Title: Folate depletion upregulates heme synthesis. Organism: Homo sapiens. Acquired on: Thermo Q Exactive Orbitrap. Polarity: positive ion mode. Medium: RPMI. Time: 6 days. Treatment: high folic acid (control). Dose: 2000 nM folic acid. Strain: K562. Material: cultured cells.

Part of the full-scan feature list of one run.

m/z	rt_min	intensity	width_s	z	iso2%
87.044	9.45	8.1e6	9	-	-
86.060	9.45	4.8e6	6	-	-
104.071	9.52	3.2e7	13	1	-
330.073	9.52	1.0e7	15	1	4
179.049	9.52	8.1e6	13	1	5
615.175	9.52	5.0e6	11	1	7
233.059	9.52	2.8e6	13	-	-
308.091	9.54	4.2e8	12	1	4
478.113	9.56	2.8e6	13	1	-
76.022	9.56	1.6e6	13	-	-
106.050	9.59	1.9e6	8	-	-
399.145	9.63	1.8e7	13	1	-
102.055	9.63	5.3e6	6	-	-
491.158	9.63	3.6e6	11	1	-
76.039	9.66	3.0e6	11	-	-
148.061	9.70	2.2e8	15	1	1
84.045	9.70	1.6e7	11	1	-
102.055	9.70	1.4e7	9	1	-
149.064	9.70	1.2e7	13	1	-
216.063	9.70	1.1e7	13	-	-
184.082	9.70	1.0e7	17	-	-
125.000	9.70	7.5e6	17	-	-
106.050	9.70	6.4e6	11	-	-
399.130	9.70	2.4e6	11	-	-
184.005	9.70	2.3e6	11	-	-
184.074	9.73	1.8e9	17	1	1
367.139	9.73	1.8e8	15	1	2
185.071	9.73	6.3e6	17	-	-
176.056	9.73	3.9e6	15	-	-
98.984	9.73	2.4e6	24	-	-
86.096	9.73	1.6e6	15	-	-
158.045	9.73	1.6e6	15	-	-
206.055	9.77	6.4e6	21	-	-
184.085	9.77	5.0e6	13	-	-
427.106	9.77	3.9e6	19	-	-
550.207	9.77	3.1e6	11	1	-
389.122	9.77	1.6e6	13	-	-
184.082	9.80	1.0e7	11	-	-
134.045	9.80	5.0e6	11	-	-
184.008	9.80	2.9e6	19	-	-
184.088	9.80	1.7e6	13	-	-
88.039	9.88	4.6e6	9	-	-
104.107	9.88	3.0e6	15	-	-
134.045	9.91	2.2e7	9	1	-
262.051	9.91	1.7e7	43	1	4
116.034	9.91	3.0e6	13	-	-
74.097	9.95	2.9e6	17	-	-
428.037	10.02	6.8e6	15	1	-
167.075	10.02	2.6e6	9	-	-
120.066	10.02	1.6e6	6	-	-
339.070	10.05	6.3e6	15	1	2
138.055	10.05	1.8e6	9	-	-
104.107	10.09	9.6e7	11	-	-
120.066	10.09	2.7e6	9	-	-
245.113	10.13	3.3e6	15	1	-
212.043	10.13	1.7e6	13	-	-
608.090	10.16	1.2e7	15	1	5
204.087	10.16	6.3e6	15	1	-
105.111	10.20	6.8e6	22	1	-
166.071	10.23	6.5e7	19	1	1
231.098	10.34	2.2e6	13	1	-
265.112	10.42	1.1e7	33	1	4
122.071	10.42	3.2e6	33	-	-
156.077	10.42	2.0e6	48	-	-
241.031	10.45	2.8e6	13	1	-
146.165	10.45	2.1e6	17	1	-
230.066	10.52	1.9e6	24	1	-
338.077	10.63	1.7e6	15	1	-
335.074	10.71	1.8e6	13	1	-
223.075	10.78	6.6e6	13	1	5
308.091	10.81	1.7e7	36	1	4
203.053	10.81	1.1e7	9	1	-
322.070	10.81	2.2e6	11	1	-
246.061	10.85	5.4e6	15	1	-
136.062	10.89	2.4e6	6	-	-
260.044	10.89	1.6e6	13	1	-
508.004	10.92	6.2e7	15	1	3
529.972	10.96	5.9e6	15	1	14
545.951	10.96	3.2e6	15	1	-
136.062	10.96	2.7e6	15	1	-
287.064	10.99	4.5e6	13	1	2
186.016	10.99	2.0e6	13	-	-
74.097	11.03	3.3e6	19	1	-
584.090	11.03	2.3e6	15	1	5
422.036	11.03	2.0e6	15	1	-
405.010	11.07	7.3e6	15	1	3
351.067	11.10	2.4e6	13	1	-
291.130	11.17	4.2e6	13	1	-
709.935	11.17	3.4e6	30	-	-
710.079	11.17	3.1e6	30	-	-
621.319	11.17	2.8e6	30	-	-
710.222	11.17	2.7e6	28	-	-
709.792	11.17	2.6e6	30	1	-
621.445	11.17	2.5e6	30	-	-
621.194	11.17	2.0e6	35	1	-
621.570	11.17	1.9e6	30	-	-
305.098	11.28	1.5e7	13	1	2
148.061	11.28	6.8e6	13	1	-
327.080	11.28	5.7e6	13	1	2
350.156	11.28	4.0e6	13	1	2
